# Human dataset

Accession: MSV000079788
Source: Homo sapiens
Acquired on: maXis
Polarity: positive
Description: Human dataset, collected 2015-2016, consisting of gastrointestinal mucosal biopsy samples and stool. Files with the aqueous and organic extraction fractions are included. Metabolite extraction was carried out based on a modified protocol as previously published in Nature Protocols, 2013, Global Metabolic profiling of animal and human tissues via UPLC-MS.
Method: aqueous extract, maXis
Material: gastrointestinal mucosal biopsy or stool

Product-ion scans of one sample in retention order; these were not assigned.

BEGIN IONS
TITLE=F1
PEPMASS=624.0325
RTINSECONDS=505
622.029 100
540.005 14
477.988 5
455.987 4
393.970 4
558.015 4
413.974 3
415.971 3
475.993 3
624.032 3
331.952 2
END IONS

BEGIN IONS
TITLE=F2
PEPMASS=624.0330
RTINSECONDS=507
622.029 100
540.005 13
477.988 6
558.016 4
475.993 3
393.968 3
455.986 3
624.032 2
331.953 2
541.007 2
415.970 2
END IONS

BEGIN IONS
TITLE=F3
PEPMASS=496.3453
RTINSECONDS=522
184.075 100
104.107 25
496.343 18
125.000 7
185.077 7
313.275 5
478.332 4
258.111 3
166.063 2
END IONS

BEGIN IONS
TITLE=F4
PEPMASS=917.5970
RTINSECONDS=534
339.288 100
438.296 78
480.307 71
462.294 29
340.292 20
481.311 19
419.253 18
439.300 17
266.282 16
420.288 13
482.258 8
265.251 8
155.009 8
284.291 7
308.295 7
238.121 6
198.051 6
129.101 6
285.296 6
463.304 6
120.080 5
173.132 5
142.023 5
364.270 5
482.312 5
133.059 4
309.291 4
152.055 4
852.480 4
543.288 4
437.324 4
492.741 4
136.077 4
217.089 4
482.776 4
689.878 4
END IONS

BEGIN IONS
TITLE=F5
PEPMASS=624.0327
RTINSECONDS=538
622.029 100
540.005 12
477.987 7
558.014 5
475.993 3
393.969 3
455.986 3
624.031 3
413.977 3
415.972 2
END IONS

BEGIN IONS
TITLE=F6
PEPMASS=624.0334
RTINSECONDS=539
622.029 100
540.004 13
477.987 6
558.014 4
393.969 3
475.992 3
455.986 3
415.972 3
624.032 2
331.953 2
541.009 2
END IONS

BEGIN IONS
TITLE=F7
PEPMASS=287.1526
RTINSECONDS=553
180.081 100
181.085 22
189.862 16
117.960 10
182.095 9
210.884 9
228.900 8
281.897 8
207.875 7
210.933 7
173.142 7
194.869 7
137.002 6
148.098 6
193.088 6
97.982 6
153.985 6
166.098 6
202.902 6
203.182 6
232.859 6
195.087 6
202.875 6
230.873 6
220.876 6
168.077 5
172.004 5
234.954 5
182.912 5
207.936 5
210.968 5
100.956 5
231.889 5
115.960 5
166.996 5
169.107 5
END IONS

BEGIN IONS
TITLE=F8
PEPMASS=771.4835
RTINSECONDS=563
771.486 100
120.078 16
694.480 10
651.703 10
194.114 10
184.070 9
266.105 9
335.195 9
622.380 9
659.045 9
459.816 8
200.103 8
532.757 8
552.865 8
131.063 8
244.068 8
592.759 8
720.534 8
179.101 8
325.883 8
568.965 8
150.068 8
376.156 8
465.790 8
665.583 8
129.068 7
217.942 7
317.944 7
400.156 7
548.220 7
684.084 7
201.119 7
241.099 7
525.378 7
756.279 7
152.057 7
END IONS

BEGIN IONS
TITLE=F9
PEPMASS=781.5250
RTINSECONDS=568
781.527 100
129.101 5
276.051 5
215.143 4
133.081 4
258.108 4
530.296 4
622.019 4
136.075 4
529.281 3
158.961 3
616.034 3
132.072 3
134.092 3
516.599 3
173.133 3
399.663 3
760.417 3
137.070 3
315.175 3
187.146 3
226.961 3
372.219 3
395.383 3
607.322 3
135.092 3
436.252 3
133.062 3
315.298 3
481.231 3
259.099 3
715.293 3
757.157 3
124.112 3
389.111 3
549.910 3
END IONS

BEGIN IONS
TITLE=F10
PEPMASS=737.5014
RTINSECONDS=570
737.500 100
159.090 4
149.022 3
184.074 3
211.063 2
439.688 2
429.672 2
342.212 2
420.219 2
197.136 2
429.717 2
609.254 2
513.031 2
365.830 2
339.174 2
502.661 2
351.850 2
674.866 2
176.071 2
329.160 2
360.897 2
296.068 2
253.037 2
265.901 2
292.878 2
360.973 2
546.313 2
303.284 2
396.807 2
425.447 2
599.237 2
278.928 2
294.159 2
431.181 2
461.117 2
489.002 2
END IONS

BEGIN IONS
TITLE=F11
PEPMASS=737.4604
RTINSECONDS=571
737.461 100
159.079 8
184.063 7
621.997 6
323.830 6
698.255 6
178.940 6
459.161 6
291.154 6
276.042 6
89.901 5
187.092 5
308.314 5
726.628 5
210.077 5
339.012 5
301.123 5
379.083 5
735.003 5
124.993 5
149.012 5
571.240 5
173.117 5
177.099 5
579.398 5
700.836 5
324.839 5
461.878 5
482.977 4
333.099 4
424.047 4
454.216 4
457.254 4
707.715 4
146.050 4
557.926 4
END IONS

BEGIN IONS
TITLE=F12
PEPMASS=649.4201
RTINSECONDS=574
649.417 100
184.065 15
339.148 7
330.803 6
400.775 5
532.964 5
547.005 5
368.752 5
272.123 5
545.815 5
428.188 4
510.374 4
536.604 4
158.075 4
318.973 4
457.812 4
261.921 4
458.795 4
629.589 4
235.120 4
352.790 4
371.222 4
471.057 4
185.064 4
497.031 4
329.052 4
475.745 4
375.235 4
187.078 4
309.110 4
322.936 4
407.817 4
184.019 4
405.764 4
281.108 4
320.939 4
END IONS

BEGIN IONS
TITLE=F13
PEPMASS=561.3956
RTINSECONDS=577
561.395 100
173.081 4
184.074 3
444.445 3
228.950 2
246.858 2
136.919 2
155.979 2
371.111 2
133.089 2
316.892 2
509.368 2
516.554 2
206.968 2
179.117 2
451.078 2
529.093 2
165.034 2
302.001 2
422.880 2
245.075 2
273.211 2
443.215 2
308.107 2
170.088 2
239.918 2
266.955 2
311.357 2
337.098 2
383.209 2
386.657 2
158.973 2
195.010 2
312.010 2
382.840 2
266.884 2
END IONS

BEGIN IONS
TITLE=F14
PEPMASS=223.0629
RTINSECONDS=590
149.022 100
121.028 31
150.029 20
192.911 14
117.955 12
152.060 11
119.084 11
126.963 11
129.016 10
151.024 10
211.014 10
143.847 10
149.069 10
128.960 9
116.972 9
150.978 9
155.003 9
155.089 9
93.035 8
115.945 8
165.068 8
175.007 8
179.959 8
127.978 8
201.940 8
173.867 8
96.938 8
158.923 8
167.992 8
191.000 8
125.068 7
128.980 7
219.062 7
156.976 7
179.053 7
98.959 6
END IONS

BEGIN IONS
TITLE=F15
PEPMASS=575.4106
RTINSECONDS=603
575.409 100
344.152 11
169.195 9
364.820 8
339.163 8
136.062 8
395.051 8
164.076 8
492.155 8
147.923 8
496.141 8
219.872 7
176.985 7
237.217 7
283.257 7
373.221 7
499.076 7
184.073 7
335.108 7
301.176 7
459.335 7
252.048 7
349.844 7
384.873 7
390.941 7
397.104 7
449.045 7
487.136 7
514.920 7
294.944 7
348.889 7
458.730 7
271.057 6
336.168 6
377.932 6
378.984 6
END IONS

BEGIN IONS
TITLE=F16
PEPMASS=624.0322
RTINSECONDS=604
622.029 100
540.005 14
477.988 6
558.014 5
393.970 4
475.992 4
455.987 4
624.033 3
415.971 3
413.975 3
END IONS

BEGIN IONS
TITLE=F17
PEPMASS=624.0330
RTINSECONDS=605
622.029 100
540.005 13
477.989 6
558.016 5
475.992 3
393.969 3
455.988 3
624.032 3
415.970 3
413.976 2
331.951 2
351.960 2
END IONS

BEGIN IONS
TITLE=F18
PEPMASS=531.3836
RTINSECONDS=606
531.382 100
245.075 16
408.779 14
212.110 14
162.043 14
210.103 13
339.222 13
295.955 13
214.893 13
408.739 13
284.273 12
350.774 12
136.062 11
124.086 11
152.938 11
173.017 11
460.802 11
329.207 11
337.211 11
107.082 10
158.905 10
266.866 10
429.746 10
249.043 10
133.981 10
309.158 10
280.091 10
239.171 10
306.150 10
463.113 10
259.878 10
474.804 10
175.149 9
315.909 9
432.780 9
453.263 9
END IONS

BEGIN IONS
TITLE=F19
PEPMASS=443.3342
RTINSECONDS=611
443.331 100
116.964 13
172.199 13
195.029 11
244.199 11
202.025 10
345.666 10
228.887 10
236.079 10
193.027 10
427.828 9
157.086 9
163.013 9
189.161 9
296.126 9
162.980 9
309.830 9
339.218 9
352.869 9
215.073 9
270.193 9
319.253 9
289.791 8
302.924 8
113.054 8
250.139 8
152.962 8
174.992 8
215.143 8
230.952 8
291.184 8
377.808 8
225.967 8
264.787 8
277.211 8
340.977 8
END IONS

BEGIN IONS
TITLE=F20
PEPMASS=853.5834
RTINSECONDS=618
853.584 100
473.262 20
146.092 15
177.112 15
568.283 15
157.096 14
685.333 14
283.263 14
388.062 14
184.081 13
807.457 13
601.703 13
169.068 13
552.613 13
170.973 13
716.049 12
701.365 12
244.149 12
254.157 12
259.090 12
265.257 12
650.106 12
155.075 12
604.793 11
296.715 11
223.105 11
583.173 11
668.320 11
173.127 11
459.783 11
483.227 11
500.334 11
559.278 11
622.034 11
229.119 10
265.124 10
END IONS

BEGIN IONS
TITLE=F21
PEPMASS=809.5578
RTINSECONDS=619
809.558 100
184.071 31
158.968 9
120.080 9
174.114 8
302.156 7
463.319 7
690.364 6
184.097 6
197.170 6
690.416 6
534.801 6
129.102 6
187.144 6
279.048 6
590.907 6
181.059 6
298.220 6
687.682 6
725.714 6
121.080 6
133.974 6
331.175 6
476.894 6
652.175 6
130.037 5
744.932 5
283.260 5
410.251 5
411.206 5
450.973 5
596.701 5
278.155 5
351.250 5
462.681 5
637.115 5
END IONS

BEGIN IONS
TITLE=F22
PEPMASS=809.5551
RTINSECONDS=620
809.556 100
184.074 17
284.265 16
515.266 14
283.263 11
283.308 10
680.803 10
612.827 10
185.153 10
698.021 10
278.109 9
484.294 9
257.726 9
261.171 9
229.098 9
257.123 9
425.398 9
95.061 9
143.116 9
217.037 9
357.000 9
187.062 8
213.104 8
338.165 8
378.149 8
461.938 8
619.641 8
125.009 8
617.130 8
344.112 8
364.168 8
415.223 8
627.562 8
633.854 8
153.066 8
333.175 8
END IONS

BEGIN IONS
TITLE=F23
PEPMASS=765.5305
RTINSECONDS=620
765.532 100
184.072 22
146.097 6
424.861 6
115.071 5
171.077 5
244.144 5
133.087 5
385.185 5
120.079 5
534.999 5
355.267 5
522.780 5
125.033 5
571.002 5
574.446 5
693.701 4
414.963 4
427.253 4
317.923 4
425.898 4
169.135 4
240.211 4
478.006 4
513.554 4
142.031 4
161.133 4
177.109 4
339.299 4
392.720 4
673.923 4
113.001 4
248.194 4
184.105 4
343.821 4
664.410 4
END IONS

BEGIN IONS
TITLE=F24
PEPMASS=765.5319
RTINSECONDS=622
765.532 100
184.072 17
120.078 11
515.258 5
613.856 5
518.309 5
161.120 4
219.934 4
299.189 4
297.942 4
113.069 4
169.120 4
186.081 4
130.107 4
138.098 4
251.118 4
202.023 4
319.204 4
129.100 4
133.087 4
284.262 4
569.326 4
637.000 4
169.169 4
177.106 4
299.020 4
566.815 4
573.917 4
603.909 4
411.851 4
526.327 4
136.159 4
169.140 4
272.174 4
374.128 4
449.087 4
END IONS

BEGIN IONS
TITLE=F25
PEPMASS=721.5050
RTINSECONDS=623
721.506 100
184.073 12
444.164 4
398.853 3
309.194 3
383.926 3
495.389 3
285.169 3
215.143 3
522.058 3
718.637 3
407.815 3
421.190 3
355.956 2
562.422 2
579.827 2
265.130 2
285.282 2
449.227 2
477.806 2
486.742 2
481.963 2
207.000 2
247.077 2
395.217 2
463.854 2
526.267 2
309.044 2
396.720 2
647.235 2
622.024 2
647.625 2
171.072 2
225.054 2
256.155 2
649.893 2
END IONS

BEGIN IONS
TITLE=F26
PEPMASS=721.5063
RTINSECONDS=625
721.502 100
184.071 16
185.056 6
457.450 5
295.272 5
267.121 5
611.588 5
448.124 5
103.060 5
123.074 5
508.177 4
532.185 4
136.083 4
262.976 4
321.876 4
185.080 4
322.105 4
517.178 4
677.354 4
235.116 4
159.121 4
283.265 4
455.130 4
533.910 4
201.080 4
217.154 4
378.199 4
442.850 4
178.976 4
224.110 4
482.707 4
493.047 4
533.819 4
177.006 4
281.130 4
330.182 4
END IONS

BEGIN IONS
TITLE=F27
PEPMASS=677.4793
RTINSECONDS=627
677.480 100
184.073 7
341.187 6
171.090 3
507.849 3
337.105 3
332.207 3
109.105 3
199.064 2
247.021 2
368.188 2
530.915 2
432.276 2
365.143 2
391.798 2
554.297 2
479.912 2
110.071 2
166.068 2
374.997 2
334.014 2
301.131 2
375.247 2
383.214 2
523.339 2
284.262 2
185.080 2
193.984 2
326.267 2
362.872 2
540.110 2
110.092 2
183.825 2
262.142 2
292.117 2
340.912 2
END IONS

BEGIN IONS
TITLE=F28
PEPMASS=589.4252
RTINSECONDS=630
589.426 100
558.020 3
321.014 3
581.216 3
412.808 3
338.208 3
335.283 3
170.010 3
317.073 3
463.841 3
246.793 2
392.216 2
550.750 2
212.951 2
385.786 2
406.043 2
518.684 2
359.208 2
387.799 2
299.134 2
448.848 2
288.933 2
177.112 2
225.096 2
366.314 2
519.164 2
163.946 2
209.136 2
429.298 2
312.829 2
333.178 2
385.193 2
301.138 2
350.045 2
395.324 2
587.453 2
END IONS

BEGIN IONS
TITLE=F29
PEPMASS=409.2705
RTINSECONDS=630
169.026 100
113.000 89
141.958 29
127.988 23
142.007 22
159.967 20
93.089 16
113.961 16
95.974 16
363.783 15
165.001 14
239.094 13
280.221 13
264.154 13
206.020 13
200.993 12
294.784 12
159.985 12
207.077 12
394.167 12
188.009 12
234.966 12
237.088 12
314.142 12
336.285 12
343.011 12
230.017 12
295.180 12
129.968 11
153.965 11
224.086 11
237.958 11
351.813 11
154.044 11
220.002 11
390.383 11
END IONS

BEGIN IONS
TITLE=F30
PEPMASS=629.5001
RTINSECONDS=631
133.088 100
221.129 95
412.449 95
220.120 91
303.173 82
122.103 78
300.879 78
136.057 77
301.144 77
351.191 77
417.859 77
494.071 77
189.055 76
338.977 76
544.053 76
157.014 73
392.086 73
335.403 72
476.933 72
218.848 71
540.013 71
286.270 70
489.737 70
158.988 68
247.143 68
324.174 68
455.102 68
277.205 67
281.140 67
285.991 67
502.377 67
548.248 67
223.043 66
383.249 66
449.206 66
543.724 66
END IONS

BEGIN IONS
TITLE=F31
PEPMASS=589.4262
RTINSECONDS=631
589.427 100
558.006 2
238.934 2
566.086 2
123.116 2
285.161 2
569.406 2
270.897 1
221.138 1
289.971 1
386.821 1
176.021 1
249.009 1
283.267 1
293.727 1
407.827 1
263.063 1
113.978 1
307.961 1
353.265 1
549.286 1
230.029 1
508.947 1
582.208 1
268.986 1
286.899 1
302.876 1
247.034 1
196.019 1
317.184 1
453.242 1
123.997 1
439.243 1
168.002 1
233.965 1
277.943 1
END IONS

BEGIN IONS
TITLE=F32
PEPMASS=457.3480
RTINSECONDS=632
457.351 100
245.228 13
185.933 9
153.133 9
438.331 8
455.260 8
361.313 7
194.051 7
316.224 7
424.992 7
164.022 7
304.171 7
310.100 7
107.966 7
145.037 7
162.904 6
342.322 6
454.237 6
167.037 6
326.870 6
387.944 6
226.004 6
315.224 6
455.501 6
152.055 6
172.022 6
177.011 6
203.886 6
155.984 6
254.094 6
145.931 6
221.005 6
268.097 6
297.171 6
297.215 6
126.968 6
END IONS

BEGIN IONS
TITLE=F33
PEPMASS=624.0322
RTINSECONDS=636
622.029 100
540.005 17
477.989 6
558.016 4
455.987 3
393.968 3
475.993 3
624.034 3
541.009 2
413.976 2
END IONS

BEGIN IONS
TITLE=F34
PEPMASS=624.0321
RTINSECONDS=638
622.029 100
540.005 12
477.989 5
558.015 5
393.968 4
455.986 3
624.033 3
331.953 2
413.975 2
475.992 2
541.009 2
END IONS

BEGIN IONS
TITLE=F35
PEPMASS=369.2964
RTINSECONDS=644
369.296 100
113.963 11
339.216 9
136.055 7
127.995 7
157.031 7
245.228 7
189.003 7
115.955 6
254.088 6
147.132 6
147.982 6
201.004 6
303.821 6
195.902 6
236.073 6
319.253 6
339.254 6
345.245 6
189.865 6
191.019 6
268.292 6
269.120 6
201.043 6
243.004 6
204.949 6
301.148 6
316.086 6
141.993 5
162.973 5
317.193 5
293.178 5
183.862 5
305.159 5
141.960 5
173.004 5
END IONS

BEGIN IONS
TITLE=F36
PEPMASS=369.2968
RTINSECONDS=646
369.295 100
327.229 32
97.079 16
245.870 14
367.144 13
177.957 13
142.008 12
124.092 12
275.285 12
141.956 11
176.982 11
326.288 11
125.975 11
177.002 11
142.940 10
154.081 10
97.973 10
283.107 10
179.000 10
229.041 10
322.208 10
98.965 10
130.999 10
185.002 10
197.078 10
268.295 10
281.117 10
351.187 10
269.162 9
305.080 9
182.880 9
198.999 8
253.087 8
264.196 8
281.150 8
296.160 8
END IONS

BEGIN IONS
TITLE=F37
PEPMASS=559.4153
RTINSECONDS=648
559.417 100
292.155 3
308.848 3
113.997 3
318.121 3
353.026 3
370.002 3
329.806 2
138.089 2
216.031 2
332.885 2
484.700 2
227.968 2
201.094 2
251.042 2
352.037 2
369.054 2
488.172 2
155.030 2
436.398 2
110.040 2
166.912 2
402.226 2
512.145 2
521.710 2
184.076 2
464.856 2
171.025 2
259.048 2
357.131 2
382.735 2
392.983 2
506.703 2
452.045 2
491.296 2
275.097 2
END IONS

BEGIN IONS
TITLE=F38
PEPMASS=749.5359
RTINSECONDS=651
749.538 100
184.075 64
319.118 11
361.170 11
233.105 10
363.163 10
365.246 10
186.123 9
300.166 9
215.140 8
227.105 8
317.147 8
120.080 8
395.110 8
422.198 8
567.193 8
127.044 8
190.171 8
342.315 8
625.951 8
361.203 7
428.256 7
487.211 7
125.002 7
295.060 7
325.144 7
340.193 7
671.335 7
443.218 7
456.137 7
333.150 7
414.170 7
601.249 7
336.255 7
355.162 7
421.092 7
END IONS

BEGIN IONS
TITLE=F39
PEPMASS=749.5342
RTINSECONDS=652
749.536 100
184.071 46
361.168 9
453.183 7
689.367 6
529.299 6
364.163 6
329.246 6
401.238 6
321.224 6
435.311 6
633.953 6
526.810 5
225.102 5
385.189 5
446.208 5
449.850 5
567.951 5
153.064 5
400.800 5
535.270 5
110.075 5
268.970 5
422.195 5
588.021 5
691.968 5
546.364 5
373.220 5
508.678 5
303.789 5
355.195 5
384.179 5
399.206 5
617.382 5
663.339 5
419.958 5
END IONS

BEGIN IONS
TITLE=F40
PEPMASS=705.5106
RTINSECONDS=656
705.509 100
184.072 17
359.163 8
343.194 7
377.328 6
376.320 6
685.515 5
95.086 4
337.967 4
574.979 4
591.492 4
295.907 3
180.111 3
165.065 3
361.156 3
274.092 3
177.072 3
395.169 3
179.170 3
184.893 3
186.060 3
190.169 3
226.075 3
360.164 3
279.081 3
180.015 3
303.699 3
339.286 3
358.167 3
390.277 3
403.108 3
176.089 3
471.945 3
497.359 3
613.875 3
173.056 3
END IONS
